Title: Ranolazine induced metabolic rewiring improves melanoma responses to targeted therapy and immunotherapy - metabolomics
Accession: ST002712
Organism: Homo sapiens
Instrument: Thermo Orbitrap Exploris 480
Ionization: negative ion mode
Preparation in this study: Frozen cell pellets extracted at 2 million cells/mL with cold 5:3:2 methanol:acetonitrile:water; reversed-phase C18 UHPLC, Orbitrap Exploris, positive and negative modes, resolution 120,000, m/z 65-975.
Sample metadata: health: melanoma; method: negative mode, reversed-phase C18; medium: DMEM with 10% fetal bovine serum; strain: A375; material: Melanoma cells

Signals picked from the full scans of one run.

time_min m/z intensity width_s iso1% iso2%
0.66 258.913 1.4e6 1 - -
0.66 318.887 1.1e6 1 - -
0.66 384.877 1.0e6 1 - -
0.66 242.919 9.5e5 1 - -
0.66 316.872 7.5e5 1 - -
0.66 280.979 6.1e6 2 7 32
0.66 338.937 4.4e6 1 - -
0.66 340.934 2.7e6 1 - -
0.66 266.963 2.3e6 2 - -
0.66 104.954 2.2e6 2 - -
0.66 198.976 1.7e6 2 - -
0.66 502.944 1.6e6 1 13 63
0.66 488.928 9.6e5 1 - -
0.66 164.957 8.5e5 2 - -
0.66 408.922 8.5e5 1 - -
0.66 586.944 8.1e5 1 - -
0.66 334.950 7.7e5 1 - -
0.67 127.001 1.6e7 2 - -
0.67 362.982 6.8e6 2 9 32
0.67 181.072 6.6e6 1 6 -
0.67 444.985 5.3e6 2 11 30
0.67 348.966 3.7e6 2 - -
0.67 430.969 2.6e6 2 - -
0.67 178.973 2.4e6 2 - -
0.67 112.986 2.1e6 1 - -
0.67 512.972 1.8e6 3 15 36
0.67 364.961 1.4e6 4 - -
0.67 217.048 1.3e6 1 - -
0.67 584.947 1.2e6 1 - -
0.67 350.963 1.0e6 1 - -
0.67 666.950 7.9e5 1 - -
0.67 570.931 7.8e5 1 - -
0.67 432.966 7.7e5 2 - -
0.67 350.945 7.3e5 3 - -
0.67 215.033 3.7e6 2 10 30
0.67 526.988 3.6e6 2 13 29
0.67 608.991 2.5e6 3 15 -
0.67 179.056 2.3e6 1 - -
0.67 282.958 2.0e6 4 - -
0.67 690.994 1.3e6 3 20 -
0.67 446.964 1.0e6 4 - -
0.67 676.978 9.2e5 3 - -
0.68 83.025 1.8e6 9 - -
0.68 594.975 1.3e6 3 15 40
0.69 243.062 3.9e6 1 12 -
0.69 180.067 2.3e6 1 - -
0.69 267.074 2.2e6 1 - -
0.69 198.075 2.0e6 1 - -
0.69 116.072 1.4e6 1 - -
0.69 215.092 1.2e6 1 - -
0.69 135.031 1.2e6 1 - -
0.69 245.078 1.0e6 1 - -
0.69 218.103 9.5e5 1 - -
0.69 362.081 7.4e5 1 - -
0.70 212.090 2.6e6 1 - -
0.70 130.087 2.5e6 1 - -
0.70 112.986 2.5e6 3 - -
0.70 326.111 1.4e6 1 - -
0.70 134.047 1.0e6 1 - -
0.70 141.017 8.6e7 2 4 -
0.70 305.023 3.1e7 8 9 2
0.70 127.001 2.0e7 3 4 1
0.70 551.032 1.3e7 4 15 5
0.70 373.010 1.1e7 8 12 2
0.70 291.007 1.1e7 8 8 3
0.70 455.014 8.7e6 5 14 3
0.70 633.035 8.1e6 4 19 6
0.70 537.017 7.1e6 4 14 4
0.70 619.020 5.2e6 4 15 5
0.70 715.039 5.0e6 4 18 6
0.70 209.004 3.4e6 9 7 -
0.70 485.003 2.3e6 7 14 9
0.70 440.998 2.2e6 5 8 -
0.70 523.001 2.1e6 4 13 -
0.70 276.992 1.8e6 6 8 -
0.70 605.004 1.4e6 4 15 -
0.70 470.988 1.1e6 4 - -
0.70 687.007 9.6e5 4 22 -
0.70 263.097 9.3e5 2 - -
0.70 388.984 8.7e5 4 - -
0.70 879.045 7.9e5 3 21 -
0.70 716.997 7.5e5 4 30 -
0.70 387.026 2.8e7 8 10 2
0.70 469.029 1.9e7 5 14 3
0.70 223.020 1.3e7 9 7 -
0.70 701.023 3.2e6 3 14 6
0.70 181.072 2.6e6 1 - -
0.70 403.000 2.2e6 7 11 7
0.70 567.006 2.1e6 4 20 8
0.70 649.010 2.0e6 4 23 -
0.70 797.041 1.3e6 4 23 -
0.70 320.997 1.3e6 7 11 -
0.70 552.991 1.2e6 4 - -
0.70 634.994 1.1e6 4 19 -
0.70 731.013 1.1e6 4 19 -
0.70 783.026 1.0e6 4 19 -
0.70 227.401 8.9e5 1 - -
0.71 358.995 2.4e6 6 10 -
0.73 112.986 1.9e6 2 - -
0.73 821.003 9.9e5 6 30 -
0.73 157.123 8.8e5 13 - -
0.74 141.017 8.3e7 6 - -
0.74 156.991 7.5e5 11 - -
0.74 724.984 7.9e5 6 - -
0.75 181.009 2.8e6 2 - -
0.75 656.997 2.1e6 6 - -
0.76 112.986 1.6e6 2 - -
0.77 427.019 3.6e6 6 - -
0.77 509.022 2.2e6 6 14 -
0.77 739.000 1.5e6 6 - -
0.77 113.022 1.2e6 5 - -
0.77 560.978 1.3e6 7 - -
0.77 495.006 9.6e5 6 16 -
0.77 696.989 7.2e5 4 53 -
0.78 142.020 2.7e6 1 - -
0.78 762.961 7.4e5 4 26 -
0.78 127.001 1.6e7 4 - -
0.78 112.986 1.7e6 1 - -
0.78 413.003 1.3e6 7 15 -
0.79 248.997 8.6e5 8 - -
0.79 345.016 5.3e6 6 - -
0.79 99.006 4.3e6 6 2 -
0.79 181.009 4.0e6 8 5 -
0.79 574.994 3.0e6 5 15 -
0.79 492.991 2.5e6 6 12 -
0.79 478.975 1.1e6 8 - -
0.79 614.986 1.1e6 4 - -
0.79 591.025 7.4e5 7 - -
0.79 263.013 3.5e6 8 8 -
0.79 410.987 2.9e6 7 10 -
0.79 642.981 1.2e6 6 - -
0.79 532.983 1.1e6 6 15 -
0.79 680.958 7.5e5 5 - -
0.80 331.000 1.7e6 8 - -
0.80 396.972 1.2e6 9 - -
0.80 598.955 7.4e5 6 62 -
0.81 141.017 4.8e7 4 - -
0.83 328.984 1.8e6 8 - -
0.83 368.977 9.5e5 8 - -
0.83 450.980 8.8e5 8 - -
0.84 314.969 8.6e5 11 - -
0.84 166.994 7.7e5 9 - -
0.84 246.981 2.4e6 12 6 -
0.86 83.025 2.5e6 4 - -
0.86 286.974 9.3e5 10 - -
0.89 204.971 1.4e6 10 - -
0.89 157.123 7.5e5 2 - -
0.89 84.991 7.3e5 17 - -
0.89 232.966 9.5e5 14 - -
0.91 83.025 2.8e6 8 4 -
0.95 141.017 1.4e7 3 - -
0.95 127.001 4.7e6 2 - -
0.99 99.006 1.6e6 1 - -
1.01 141.017 1.2e7 1 - -
1.01 127.001 4.3e6 4 - -
1.01 112.986 9.5e5 8 - -
1.03 141.017 1.1e7 3 - -
1.03 157.123 7.4e5 2 - -
1.05 127.001 3.7e6 7 - -
1.06 127.001 3.4e6 1 - -
1.06 83.025 2.1e6 2 - -
1.08 141.017 9.7e6 2 - -
1.08 112.986 8.6e5 10 - -
1.09 83.025 2.1e6 3 - -
1.10 99.006 8.5e5 3 - -
1.15 83.025 2.1e6 2 - -
1.19 127.001 2.7e6 1 - -
1.20 83.025 2.2e6 2 - -
1.20 127.001 2.2e6 1 - -
1.21 83.025 2.1e6 3 - -
1.21 141.017 6.3e6 3 - -
1.25 83.025 1.8e6 1 - -
1.29 83.025 2.1e6 2 - -
1.29 127.001 2.0e6 2 - -
1.30 83.025 1.9e6 1 - -
1.31 127.001 2.0e6 4 - -
1.33 83.025 2.1e6 2 - -
1.34 116.929 8.8e5 33 - -
1.36 83.025 2.0e6 1 - -
1.38 83.025 1.9e6 3 - -
1.40 141.017 3.9e6 1 - -
1.41 141.017 3.8e6 10 - -
1.42 83.025 2.0e6 3 - -
1.44 83.025 2.1e6 4 - -
1.44 116.929 9.1e5 8 - -
1.45 83.025 1.9e6 1 - -
1.51 83.025 2.2e6 5 - -
1.56 235.974 7.4e5 34 - -
1.56 234.976 1.1e6 17 6 39
1.57 141.017 2.6e6 1 - -
1.60 235.974 7.7e5 5 6 -
1.61 83.025 1.9e6 3 - -
1.65 83.025 2.0e6 2 - -
1.67 141.017 2.5e6 3 - -
1.76 235.974 7.1e5 10 - -
1.78 203.083 1.9e6 1 11 -
1.79 261.134 8.1e5 1 14 -
1.80 157.087 8.2e5 2 8 -
1.80 353.049 8.1e5 1 19 -
1.81 221.082 1.3e6 2 10 -
1.81 224.919 1.3e6 1 6 63
1.81 215.129 9.2e5 1 11 -
1.81 269.103 8.2e5 2 13 -
1.82 257.140 8.3e5 2 15 -
1.83 248.080 2.4e6 2 26 -
1.83 185.118 9.7e5 3 9 -
1.83 201.077 7.1e5 4 - -
1.83 141.017 4.1e6 5 - -
1.83 171.103 3.0e6 3 10 -
1.83 221.122 2.9e6 2 - -
1.84 127.001 1.9e6 29 - -
1.84 112.986 1.1e6 4 - -
1.84 331.140 1.5e6 3 16 -
1.84 525.665 7.7e5 2 40 -
1.84 187.134 7.7e5 2 7 -
1.84 329.161 7.4e5 3 20 -
1.85 83.025 2.5e6 19 - -
1.85 299.045 2.1e6 4 5 11
1.85 317.124 1.1e6 3 17 -
1.85 112.986 1.4e6 4 - -
1.86 271.119 7.7e5 3 17 -
1.86 285.083 9.3e6 5 6 7
1.86 141.017 5.2e6 6 - -
1.86 257.103 7.8e5 3 14 -
1.87 239.078 2.5e7 6 7 1
1.87 299.099 9.5e6 6 8 7
1.87 127.001 2.4e6 4 4 -
1.87 286.083 9.1e5 5 21 7
1.87 221.067 7.9e5 6 - -
1.87 240.077 2.4e6 6 12 -
1.87 207.106 1.1e6 3 - -
1.87 300.098 7.5e5 6 26 9
1.88 275.054 1.1e6 6 9 41
1.89 241.074 4.8e6 2 10 -
1.91 315.145 9.4e5 3 18 -
1.92 283.119 8.2e5 3 18 -
1.92 242.176 5.9e6 1 15 -
1.93 315.181 9.9e5 2 15 -
1.93 619.289 8.7e5 1 34 -
1.93 265.148 1.9e7 1 12 4
1.93 297.153 9.1e6 1 16 5
1.94 221.121 1.1e7 10 10 4
1.94 207.106 1.5e6 8 - -
1.94 351.218 9.2e5 1 22 -
1.95 106.041 1.0e6 2 - -
1.95 239.067 1.4e6 1 10 -
1.96 311.169 2.4e7 2 18 5
1.96 237.098 9.2e5 10 - -
1.96 279.164 8.1e5 2 15 -
1.97 309.174 2.8e6 2 15 -
1.97 243.160 7.6e5 2 - -
1.98 353.200 1.9e6 2 22 5
1.98 325.184 2.4e7 2 19 4
1.99 293.179 5.0e6 1 13 5
1.99 397.227 7.6e5 1 - -
2.01 213.150 2.2e6 2 - -
2.01 599.320 5.2e6 2 27 -
2.02 417.155 7.3e8 2 24 4
2.02 403.140 2.4e8 2 22 3
2.02 339.200 2.2e7 1 21 5
2.02 116.929 1.2e7 3 - -
2.02 420.130 4.8e6 2 - -
2.02 337.206 3.2e6 1 - -
2.02 104.289 2.4e6 2 - -
2.02 453.271 2.0e6 22 - -
2.02 400.140 1.9e6 2 31 -
2.02 307.195 1.9e6 1 - -
2.02 697.342 1.8e6 1 47 -
2.02 251.093 1.3e6 2 - -
2.02 524.299 1.3e6 2 - -
2.02 199.134 1.2e6 2 - -
2.02 112.986 9.7e5 6 - -
2.02 415.234 9.3e5 2 - -
2.02 930.980 8.3e5 1 86 -
2.02 393.111 3.2e7 2 22 35
2.02 202.079 7.0e6 2 12 -
2.02 715.276 4.1e6 1 37 -
2.02 227.401 2.7e6 2 - -
2.02 775.297 1.7e6 2 68 -
2.02 751.910 9.4e5 1 50 -
2.02 473.283 2.2e6 2 33 -
2.02 903.463 8.6e5 1 110 -
2.03 381.232 1.2e6 1 - -
2.03 722.513 9.3e5 7 65 -
2.03 227.398 1.6e6 3 - -
2.03 257.176 1.2e6 1 - -
2.03 117.929 1.1e6 3 - -
2.03 421.133 1.1e6 2 - -
2.03 429.180 1.1e6 13 - -
2.03 443.142 7.4e5 8 - -
2.04 470.261 2.4e6 3 24 9
2.04 836.545 1.8e6 10 - -
2.04 443.242 1.7e6 3 24 50
2.04 321.211 1.7e6 1 - -
2.04 834.529 1.4e6 9 - -
2.04 810.529 1.4e6 10 - -
2.04 457.060 1.2e6 1 26 -
2.04 425.258 8.4e5 1 - -
2.04 351.221 7.8e5 1 - -
2.04 293.176 2.9e6 1 17 -
2.05 134.895 2.8e6 2 - -
2.05 343.213 1.6e6 2 - -
2.05 136.892 1.1e6 2 - -
2.05 419.151 8.8e5 14 - -
2.06 215.051 7.4e5 2 - -
2.09 788.545 4.1e6 11 - -
2.09 143.108 2.2e6 2 11 -
2.09 835.533 7.2e5 10 - -
2.09 239.060 2.9e6 2 6 10
2.09 299.186 1.0e6 2 15 -
2.09 223.028 9.7e5 2 - -
2.10 293.176 1.6e6 1 17 -
2.11 760.513 2.8e6 9 42 -
2.11 789.548 1.9e6 11 - -
2.11 283.264 9.9e5 35 - -
2.11 786.529 2.4e6 9 53 -
2.11 837.548 8.9e5 10 - -
2.11 383.175 7.4e5 14 - -
2.12 134.895 2.1e6 2 - -
2.13 465.305 3.4e6 2 31 6
2.13 239.129 1.6e6 2 16 -
2.14 365.164 3.7e6 15 12 -
2.14 157.123 1.3e6 3 - -
2.14 757.915 7.6e5 5 86 -
2.15 227.165 1.7e6 2 13 -
2.15 446.170 1.4e6 17 - -
2.15 435.122 7.3e5 1 28 36
2.16 366.222 1.6e6 6 - -
2.16 403.289 1.1e6 17 - -
2.16 285.207 8.7e5 2 17 -
2.17 371.244 9.7e5 1 20 -
2.17 157.123 1.5e7 1 7 -
2.17 487.419 2.4e6 1 33 5
2.17 255.197 1.7e6 2 16 -
2.17 211.134 1.7e6 1 13 -
2.17 463.328 1.1e6 1 25 -
2.18 488.065 6.0e7 2 24 36
2.18 551.061 7.5e6 1 23 34
2.18 606.001 1.2e6 2 37 44
2.18 623.967 8.1e5 1 22 65
2.18 492.058 7.9e5 1 24 -
2.18 194.082 7.2e5 2 - -
2.19 134.895 2.1e6 3 - -
2.20 865.503 2.1e6 2 55 -
2.21 405.286 1.1e6 2 20 -
2.21 428.874 8.7e5 1 - -
2.21 171.139 9.0e5 1 - -
2.22 407.265 9.6e5 19 - -
2.23 375.294 2.4e7 19 20 -
2.23 365.218 1.6e7 13 13 7
2.23 305.197 1.1e7 13 11 7
2.23 351.203 9.9e6 15 12 8
2.23 533.406 4.3e6 11 30 5
2.23 134.895 2.9e6 2 - -
2.23 313.079 2.8e6 1 - -
2.23 519.391 2.5e6 12 31 7
2.23 391.306 2.3e6 21 - -
2.23 411.170 1.6e6 12 - -
2.23 468.290 1.1e6 20 - -
2.23 136.892 8.7e5 10 - -
2.23 449.294 8.2e5 10 - -
2.23 841.503 7.9e5 2 61 -
2.23 306.197 7.4e5 13 22 -
2.23 257.176 1.8e6 1 14 -
2.24 867.519 1.1e6 2 58 -
2.24 417.341 8.4e5 31 - -
2.24 377.290 7.5e5 17 28 -
2.25 389.309 7.5e7 33 26 2
2.25 388.156 7.9e6 2 24 3
2.25 467.287 4.5e6 20 - -
2.25 425.185 2.5e6 15 16 -
2.25 255.233 1.1e6 49 - -
2.25 817.503 8.9e5 2 61 -
2.25 855.503 7.1e5 3 47 -
2.26 171.139 1.3e7 2 10 -
2.26 501.435 3.3e6 2 33 4
2.26 477.344 1.5e6 2 25 -
2.27 271.228 1.1e6 2 15 -
2.28 116.929 1.5e7 2 - -
2.28 83.025 1.3e6 8 - -
2.28 882.522 8.9e5 2 - -
2.29 366.222 1.6e6 7 - -
2.29 389.292 8.4e5 8 - -
2.29 269.212 9.8e5 3 - -
2.29 764.524 8.2e5 19 - -
2.30 134.895 2.5e6 3 - -
2.31 445.353 9.7e6 4 26 4
2.31 431.338 2.9e6 4 26 -
2.31 134.895 2.3e6 2 - -
2.31 421.309 1.6e6 4 30 31
2.31 869.517 1.3e6 2 41 -
2.31 114.934 1.1e6 1 - -
2.31 158.939 9.5e5 7 - -
2.31 748.529 8.1e5 11 - -
2.31 313.239 1.8e6 2 20 -
2.32 185.155 8.7e5 2 - -
2.33 116.929 2.3e7 3 - -
2.33 343.171 3.0e6 2 19 -
2.33 341.174 2.6e6 19 12 3
2.33 881.519 2.0e6 2 - -
